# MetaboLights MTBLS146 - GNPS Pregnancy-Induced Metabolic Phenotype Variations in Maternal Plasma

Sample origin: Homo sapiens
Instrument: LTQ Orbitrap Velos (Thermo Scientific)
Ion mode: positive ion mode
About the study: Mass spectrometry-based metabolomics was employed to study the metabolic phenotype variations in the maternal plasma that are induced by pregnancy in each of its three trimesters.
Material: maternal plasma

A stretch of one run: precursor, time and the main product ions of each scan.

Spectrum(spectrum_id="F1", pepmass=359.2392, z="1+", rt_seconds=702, mz=np.array([299.098,341.318,327.248,340.669,185.101,315.390,313.286,303.356,285.200,167.131]), intensity=np.array([100,45,42,37,29,21,14,11,10,8]))

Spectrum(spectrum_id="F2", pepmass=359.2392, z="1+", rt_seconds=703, mz=np.array([299.073,341.351,185.116,327.292,315.323,167.217,247.231,285.117,303.315,323.256]), intensity=np.array([100,46,23,22,13,8,7,6,5,5]))

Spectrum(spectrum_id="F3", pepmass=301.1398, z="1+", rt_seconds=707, mz=np.array([283.325,245.121,269.151,171.117,255.224,257.151,282.266,161.073,273.209,201.151]), intensity=np.array([100,76,17,12,12,11,7,6,5,5]))

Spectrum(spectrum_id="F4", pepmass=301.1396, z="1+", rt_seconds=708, mz=np.array([245.120,283.275,269.070,255.292,257.158,217.214,227.176,171.086,241.169,256.205]), intensity=np.array([100,83,25,18,16,10,10,9,7,6]))

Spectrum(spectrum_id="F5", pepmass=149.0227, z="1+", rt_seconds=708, mz=np.array([116.994,121.028,118.995,131.126,81.107,85.033,132.124,122.112,135.053,127.161]), intensity=np.array([100,99,17,9,7,4,3,3,3,3]))

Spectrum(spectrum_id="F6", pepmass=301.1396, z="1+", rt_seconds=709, mz=np.array([245.090,283.297,269.049,171.077,255.285,257.257,161.103,256.289,217.273,265.295]), intensity=np.array([100,81,26,10,10,10,8,6,6,6]))

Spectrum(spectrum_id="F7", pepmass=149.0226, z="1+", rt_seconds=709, mz=np.array([117.018,121.041,119.042,107.078,93.110,130.084,122.145,134.981,131.986,67.088]), intensity=np.array([100,88,27,15,14,5,4,3,3,3]))

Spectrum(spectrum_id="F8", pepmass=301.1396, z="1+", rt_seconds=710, mz=np.array([245.177,283.312,171.034,257.153,269.127,227.232,255.281,189.187,173.131,273.285]), intensity=np.array([100,79,17,14,14,10,9,8,8,8]))

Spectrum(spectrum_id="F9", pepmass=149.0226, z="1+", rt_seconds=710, mz=np.array([121.036,116.971,119.052,93.109,131.122,105.126,122.121,130.120,132.060,128.987]), intensity=np.array([100,98,25,20,14,8,5,3,3,3]))

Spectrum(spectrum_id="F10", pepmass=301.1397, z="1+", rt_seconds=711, mz=np.array([245.104,283.277,269.028,257.228,255.182,273.210,272.170,241.210,243.296,171.022]), intensity=np.array([100,66,29,20,17,12,10,10,8,8]))

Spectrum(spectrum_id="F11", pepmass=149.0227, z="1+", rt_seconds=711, mz=np.array([117.009,121.033,118.965,122.154,85.046,131.087,145.042,128.989,114.143,132.068]), intensity=np.array([100,94,31,9,5,5,4,3,2,2]))

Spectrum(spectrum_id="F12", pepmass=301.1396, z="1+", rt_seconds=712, mz=np.array([245.095,283.285,269.090,257.197,255.306,171.125,273.282,189.016,282.301,227.175]), intensity=np.array([100,75,23,17,16,11,10,8,6,6]))

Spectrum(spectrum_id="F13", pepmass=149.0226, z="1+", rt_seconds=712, mz=np.array([117.030,121.084,119.129,131.155,133.081,85.056,134.132,122.162,130.152,145.035]), intensity=np.array([100,96,34,9,7,5,4,3,2,2]))

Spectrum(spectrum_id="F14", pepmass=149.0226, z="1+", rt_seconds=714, mz=np.array([116.996,121.033,118.979,93.091,105.101,131.099,85.035,128.924,122.124,130.131]), intensity=np.array([100,64,24,17,7,5,5,3,3,2]))

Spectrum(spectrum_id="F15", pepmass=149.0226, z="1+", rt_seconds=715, mz=np.array([120.974,116.958,119.003,93.030,107.142,105.136,131.107,85.026,133.166,117.905]), intensity=np.array([100,93,26,14,12,7,5,4,4,4]))

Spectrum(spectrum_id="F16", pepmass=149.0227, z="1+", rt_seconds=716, mz=np.array([121.077,116.999,119.030,107.073,131.113,122.100,129.058,145.038,103.142,84.998]), intensity=np.array([100,96,38,13,11,6,5,4,4,3]))

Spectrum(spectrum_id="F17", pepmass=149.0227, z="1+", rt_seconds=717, mz=np.array([117.009,121.109,118.985,93.124,131.034,105.134,130.173,132.111,129.108,134.167]), intensity=np.array([100,96,44,14,13,9,6,5,5,4]))

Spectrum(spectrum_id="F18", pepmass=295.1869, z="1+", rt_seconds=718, mz=np.array([232.844,277.257,183.050,263.291,265.042,251.072,267.234,264.324,259.185,262.198]), intensity=np.array([100,71,49,23,13,10,7,6,6,6]))

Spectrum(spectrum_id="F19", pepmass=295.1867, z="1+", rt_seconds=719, mz=np.array([232.917,277.283,183.043,263.244,265.100,219.153,262.209,251.135,237.258,259.270]), intensity=np.array([100,67,65,25,14,8,7,7,7,7]))

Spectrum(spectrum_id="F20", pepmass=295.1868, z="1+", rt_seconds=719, mz=np.array([183.045,232.902,277.259,263.270,265.190,251.136,222.947,267.063,235.244,171.175]), intensity=np.array([100,90,65,19,12,10,10,10,7,6]))

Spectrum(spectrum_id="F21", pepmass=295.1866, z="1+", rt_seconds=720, mz=np.array([183.077,232.905,277.311,265.312,263.276,223.213,251.169,252.310,237.299,225.269]), intensity=np.array([100,58,26,12,10,7,6,5,4,3]))

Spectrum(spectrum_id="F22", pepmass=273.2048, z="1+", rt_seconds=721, mz=np.array([161.090,143.098,241.125,129.074,111.101,255.308,215.212,230.106,229.192,245.175]), intensity=np.array([100,72,18,6,4,3,1,1,1,1]))

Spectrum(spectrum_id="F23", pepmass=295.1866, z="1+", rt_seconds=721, mz=np.array([183.060,232.871,277.244,265.177,250.972,238.274,169.196,266.150,259.256,202.795]), intensity=np.array([100,39,39,11,7,5,4,4,4,3]))

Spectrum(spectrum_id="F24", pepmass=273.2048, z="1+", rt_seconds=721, mz=np.array([161.122,143.096,241.199,129.078,228.271,245.234,227.262,229.234,243.110,230.159]), intensity=np.array([100,76,17,6,2,2,1,1,1,1]))

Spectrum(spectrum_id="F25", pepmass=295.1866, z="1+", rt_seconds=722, mz=np.array([183.063,232.927,277.343,267.292,233.970,251.270,278.253,253.309,223.205,238.282]), intensity=np.array([100,63,30,5,5,4,3,3,3,3]))

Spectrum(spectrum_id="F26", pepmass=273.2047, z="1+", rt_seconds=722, mz=np.array([161.088,143.077,241.147,129.125,111.065,255.248,229.087,243.129,115.108]), intensity=np.array([100,77,15,7,3,2,1,1,1]))

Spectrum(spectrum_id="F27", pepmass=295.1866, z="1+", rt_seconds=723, mz=np.array([183.080,232.924,277.274,263.216,265.169,264.323,267.326,259.317,223.129,251.032]), intensity=np.array([100,36,28,14,9,6,4,4,4,3]))

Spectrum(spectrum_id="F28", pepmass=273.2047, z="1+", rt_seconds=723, mz=np.array([161.043,143.067,241.145,129.045,111.052,255.264,229.273,228.162,215.267,245.150]), intensity=np.array([100,75,17,6,3,2,2,2,1,1]))

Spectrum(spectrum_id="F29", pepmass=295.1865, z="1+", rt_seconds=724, mz=np.array([183.060,232.869,277.204,265.002,263.266,249.298,264.185,267.231,238.264,223.128]), intensity=np.array([100,59,31,16,9,5,4,4,4,4]))

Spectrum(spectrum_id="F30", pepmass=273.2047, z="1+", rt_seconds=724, mz=np.array([161.090,143.063,241.208,129.061,111.152,255.257,229.267,228.046,230.256,215.222]), intensity=np.array([100,78,14,7,4,2,2,1,1,1]))

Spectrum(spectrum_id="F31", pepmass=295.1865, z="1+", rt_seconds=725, mz=np.array([183.043,232.926,277.289,265.242,266.238,251.059,279.279,238.256,253.253,267.242]), intensity=np.array([100,46,22,13,9,8,6,4,4,4]))

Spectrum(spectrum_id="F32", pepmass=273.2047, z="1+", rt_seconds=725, mz=np.array([161.054,143.099,241.170,129.054,111.075,255.236,229.245,243.260,215.108,227.142]), intensity=np.array([100,77,17,6,3,3,2,2,2,1]))

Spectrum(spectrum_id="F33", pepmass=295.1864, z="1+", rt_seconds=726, mz=np.array([183.033,232.906,277.283,265.211,267.161,238.181,264.267,235.247,233.882,250.939]), intensity=np.array([100,58,24,13,5,4,4,4,3,3]))

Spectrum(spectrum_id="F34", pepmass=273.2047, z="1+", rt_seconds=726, mz=np.array([161.053,143.060,241.173,129.084,111.147,255.284,230.152,229.159,227.188,228.145]), intensity=np.array([100,70,13,6,3,3,2,2,2,2]))

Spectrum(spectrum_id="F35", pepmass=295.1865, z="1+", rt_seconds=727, mz=np.array([183.035,232.917,277.299,263.148,265.136,219.057,267.244,251.115,262.259,253.212]), intensity=np.array([100,63,27,10,8,6,6,6,5,5]))

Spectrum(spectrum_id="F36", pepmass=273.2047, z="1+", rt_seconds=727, mz=np.array([161.056,143.092,241.180,129.130,111.107,229.153,243.098,227.204,255.236,215.173]), intensity=np.array([100,75,15,7,4,3,2,2,2,2]))

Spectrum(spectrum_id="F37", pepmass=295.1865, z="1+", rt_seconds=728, mz=np.array([183.081,232.864,265.209,250.849,263.331,264.313,233.817,278.320,280.255,219.045]), intensity=np.array([100,61,12,10,8,5,4,4,4,3]))

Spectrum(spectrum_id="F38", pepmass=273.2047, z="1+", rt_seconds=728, mz=np.array([161.068,143.100,241.212,129.158,255.179,230.177,245.154,161.920,228.219,215.178]), intensity=np.array([100,81,15,7,3,2,2,2,2,2]))

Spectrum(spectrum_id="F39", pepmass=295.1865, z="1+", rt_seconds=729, mz=np.array([183.046,232.859,277.306,263.284,265.047,251.193,250.254,267.314,254.231,193.104]), intensity=np.array([100,68,32,14,10,7,6,5,5,5]))

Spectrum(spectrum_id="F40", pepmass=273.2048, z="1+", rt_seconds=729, mz=np.array([161.088,143.072,241.141,129.104,229.219,245.156,230.255,227.220,228.285,215.198]), intensity=np.array([100,68,15,7,3,2,2,2,2,2]))

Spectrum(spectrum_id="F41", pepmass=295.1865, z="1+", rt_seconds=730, mz=np.array([183.047,232.953,277.301,263.113,265.079,250.955,234.086,137.168,218.977,280.197]), intensity=np.array([100,73,23,16,14,9,5,3,3,2]))

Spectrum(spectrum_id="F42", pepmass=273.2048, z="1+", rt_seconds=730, mz=np.array([161.074,143.086,241.181,129.057,111.040,230.126,243.114,255.243,228.243,227.133]), intensity=np.array([100,78,16,6,3,3,3,2,2,2]))

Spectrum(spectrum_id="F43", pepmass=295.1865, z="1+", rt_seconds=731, mz=np.array([183.034,232.894,277.260,264.857,263.270,251.117,267.150,262.261,239.179,237.254]), intensity=np.array([100,75,27,15,13,9,7,6,5,5]))

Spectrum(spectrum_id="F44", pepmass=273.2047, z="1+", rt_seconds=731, mz=np.array([161.060,143.062,241.091,129.050,111.078,255.300,243.106,228.209,229.209,244.071]), intensity=np.array([100,77,18,7,4,3,2,2,2,2]))

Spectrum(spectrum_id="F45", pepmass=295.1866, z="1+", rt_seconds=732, mz=np.array([183.071,232.919,263.247,265.297,251.211,267.243,222.937,234.062,249.221,250.234]), intensity=np.array([100,95,22,10,8,5,5,4,4,4]))

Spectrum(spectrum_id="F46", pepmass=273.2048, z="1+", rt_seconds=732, mz=np.array([161.073,143.072,241.052,129.058,111.042,230.119,255.228,229.097,243.155,228.129]), intensity=np.array([100,78,16,7,4,4,3,3,2,2]))

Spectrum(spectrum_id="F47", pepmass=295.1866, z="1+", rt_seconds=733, mz=np.array([232.967,183.038,263.203,265.135,250.291,267.162,251.031,259.297,238.277,249.252]), intensity=np.array([100,90,16,11,6,5,4,4,4,3]))

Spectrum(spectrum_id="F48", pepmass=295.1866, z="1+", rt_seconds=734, mz=np.array([232.913,183.057,277.273,263.172,251.006,264.227,265.179,233.944,252.150,237.177]), intensity=np.array([100,88,27,18,8,7,6,5,5,5]))

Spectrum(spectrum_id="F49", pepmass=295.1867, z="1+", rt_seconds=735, mz=np.array([232.867,183.074,265.139,251.110,234.035,218.970,237.256,264.289,267.199,225.159]), intensity=np.array([100,62,15,8,7,6,5,4,4,4]))

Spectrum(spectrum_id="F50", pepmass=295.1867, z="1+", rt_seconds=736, mz=np.array([232.886,183.048,263.297,277.318,265.104,251.136,233.930,267.151,264.216,280.282]), intensity=np.array([100,52,18,17,9,9,6,5,4,4]))

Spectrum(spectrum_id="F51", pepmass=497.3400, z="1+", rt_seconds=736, mz=np.array([478.678,479.539,480.333,258.256,419.438]), intensity=np.array([100,61,3,2,2]))

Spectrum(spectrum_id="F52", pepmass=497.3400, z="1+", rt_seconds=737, mz=np.array([479.450,185.201,480.319,258.279,419.438]), intensity=np.array([100,6,3,2,2]))

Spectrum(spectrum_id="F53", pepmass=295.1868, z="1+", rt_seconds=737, mz=np.array([232.885,183.075,277.283,263.169,265.150,250.968,233.877,218.963,280.213,239.151]), intensity=np.array([100,41,24,15,14,9,7,5,4,4]))

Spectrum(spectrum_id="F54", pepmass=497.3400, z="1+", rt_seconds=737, mz=np.array([478.679,185.185,258.242]), intensity=np.array([100,4,1]))

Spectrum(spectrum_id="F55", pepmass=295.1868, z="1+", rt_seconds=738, mz=np.array([232.909,183.069,277.307,263.309,265.225,251.098,264.224,267.275,219.011,234.012]), intensity=np.array([100,32,22,12,11,6,5,4,4,4]))

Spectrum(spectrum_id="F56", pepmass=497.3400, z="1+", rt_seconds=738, mz=np.array([478.676,479.494,185.133]), intensity=np.array([100,53,4]))

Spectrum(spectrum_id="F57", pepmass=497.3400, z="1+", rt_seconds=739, mz=np.array([478.670,185.102,258.193]), intensity=np.array([100,4,1]))

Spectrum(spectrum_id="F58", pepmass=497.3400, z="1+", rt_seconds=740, mz=np.array([478.684,479.447,185.112]), intensity=np.array([100,31,3]))

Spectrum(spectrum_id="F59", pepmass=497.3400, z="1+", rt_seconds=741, mz=np.array([478.683,479.567,185.128]), intensity=np.array([100,51,3]))

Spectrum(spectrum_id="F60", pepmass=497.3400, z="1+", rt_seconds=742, mz=np.array([478.667,479.427,185.132,480.093]), intensity=np.array([100,40,4,1]))

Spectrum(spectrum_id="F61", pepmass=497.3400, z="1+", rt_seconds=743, mz=np.array([478.683,479.561,185.185,258.246]), intensity=np.array([100,67,4,1]))

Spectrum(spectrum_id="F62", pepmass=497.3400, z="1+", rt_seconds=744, mz=np.array([478.685,479.530,185.150,480.298,258.237]), intensity=np.array([100,60,4,1,1]))

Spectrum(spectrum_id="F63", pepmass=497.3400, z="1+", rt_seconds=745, mz=np.array([478.745,185.183,480.323,258.274]), intensity=np.array([100,4,1,1]))

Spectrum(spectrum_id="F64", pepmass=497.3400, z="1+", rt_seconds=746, mz=np.array([478.667,479.422,185.092]), intensity=np.array([100,27,3]))

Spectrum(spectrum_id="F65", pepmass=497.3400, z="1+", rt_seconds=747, mz=np.array([478.663,479.397,185.071]), intensity=np.array([100,32,3]))

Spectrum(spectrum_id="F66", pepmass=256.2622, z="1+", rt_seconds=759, mz=np.array([102.135,88.113,116.144,130.168,186.213,172.182,144.168,158.150,200.239,97.104]), intensity=np.array([100,99,44,18,15,15,14,13,13,10]))

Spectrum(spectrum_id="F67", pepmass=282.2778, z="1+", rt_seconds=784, mz=np.array([265.318,149.138,135.159,163.156,95.130,177.183,198.171,212.226,226.251,125.137]), intensity=np.array([100,11,9,8,7,6,4,4,4,4]))

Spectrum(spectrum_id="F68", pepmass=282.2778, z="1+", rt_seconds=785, mz=np.array([247.303,149.150,135.175,163.163,177.170,191.232,109.149,184.211,212.227,151.197]), intensity=np.array([100,13,10,10,7,7,7,6,6,5]))

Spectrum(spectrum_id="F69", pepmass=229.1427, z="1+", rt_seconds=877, mz=np.array([211.129,147.111,129.101,193.108,197.031,198.975,111.088,141.158,201.090,187.087]), intensity=np.array([100,51,40,13,9,9,6,5,5,4]))

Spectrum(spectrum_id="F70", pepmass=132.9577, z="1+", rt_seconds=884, mz=np.array([88.986,101.010,86.999,105.050,86.048,88.082,90.015,103.071,115.153,118.943]), intensity=np.array([100,76,10,8,7,5,3,3,2,2]))

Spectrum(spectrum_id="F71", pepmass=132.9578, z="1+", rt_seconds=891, mz=np.array([88.994,101.025,87.021,105.091,88.056,119.080,115.034,90.068,103.057]), intensity=np.array([100,84,10,9,4,3,3,2,2]))

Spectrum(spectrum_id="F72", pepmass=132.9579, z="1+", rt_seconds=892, mz=np.array([88.998,101.028,87.061,105.073,102.997,90.019,115.123,119.064,91.090,102.001]), intensity=np.array([100,76,11,10,3,3,2,2,2,2]))

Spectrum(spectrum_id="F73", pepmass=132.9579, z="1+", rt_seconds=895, mz=np.array([88.987,100.998,87.115,105.114,88.006,115.136,119.017,103.124,90.014,91.105]), intensity=np.array([100,72,10,9,4,3,3,2,2,2]))

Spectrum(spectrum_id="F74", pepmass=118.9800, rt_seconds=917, mz=np.array([88.957,87.028,91.074,90.052,105.003,100.972,102.083]), intensity=np.array([100,13,10,4,4,1,1]))

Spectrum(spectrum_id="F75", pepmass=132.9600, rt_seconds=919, mz=np.array([89.008,101.026,87.033,105.141,86.123,90.128,119.002,103.069,115.070,97.135]), intensity=np.array([100,61,11,8,4,4,2,2,2,1]))

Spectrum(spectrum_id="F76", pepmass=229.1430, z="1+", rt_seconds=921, mz=np.array([211.132,147.077,129.104,193.119,197.039,111.107,198.903,211.786,141.106,185.014]), intensity=np.array([100,43,34,15,10,7,6,4,4,4]))

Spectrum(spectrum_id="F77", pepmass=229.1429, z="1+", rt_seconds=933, mz=np.array([211.176,147.072,129.103,193.113,197.012,111.095,141.093,199.039,201.099,101.081]), intensity=np.array([100,46,41,11,10,7,5,5,3,3]))

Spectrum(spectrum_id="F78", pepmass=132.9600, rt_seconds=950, mz=np.array([88.960,101.051,87.055,105.073,88.053,90.078,119.093,115.051,91.120,100.092]), intensity=np.array([100,49,11,7,5,3,3,2,1,1]))

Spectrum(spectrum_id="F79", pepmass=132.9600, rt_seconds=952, mz=np.array([88.994,101.032,87.041,105.083,88.063,115.114,89.948,119.027,103.083]), intensity=np.array([100,54,11,5,4,3,3,2,1]))

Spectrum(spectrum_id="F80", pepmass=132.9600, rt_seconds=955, mz=np.array([89.007,101.051,87.028,105.081,88.087,115.047,119.124]), intensity=np.array([100,49,10,5,5,2,2]))

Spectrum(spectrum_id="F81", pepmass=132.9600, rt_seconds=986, mz=np.array([88.989,101.058,87.036,105.059,90.054,88.053,119.036,103.058,97.102]), intensity=np.array([100,43,10,5,3,2,1,1,1]))

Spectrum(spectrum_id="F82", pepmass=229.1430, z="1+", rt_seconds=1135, mz=np.array([211.136,147.086,129.104,193.118,111.081,197.033,141.093,101.124,182.993,199.037]), intensity=np.array([100,45,41,13,7,6,4,3,2,2]))

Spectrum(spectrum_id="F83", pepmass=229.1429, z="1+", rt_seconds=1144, mz=np.array([211.118,147.094,129.101,193.132,111.090,197.013,141.109,101.137,183.072,199.022]), intensity=np.array([100,45,39,11,7,6,5,3,2,2]))

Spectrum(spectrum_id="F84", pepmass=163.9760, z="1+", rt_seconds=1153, mz=np.array([131.936,133.953,117.995,136.082,135.051,119.061,132.988,103.969,150.010,114.002]), intensity=np.array([100,54,19,4,3,3,3,3,2,1]))

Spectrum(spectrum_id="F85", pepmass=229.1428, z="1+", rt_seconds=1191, mz=np.array([211.136,147.085,129.101,193.127,197.088,141.096,101.134,183.150,201.079,185.108]), intensity=np.array([100,44,40,11,4,4,3,2,1,1]))
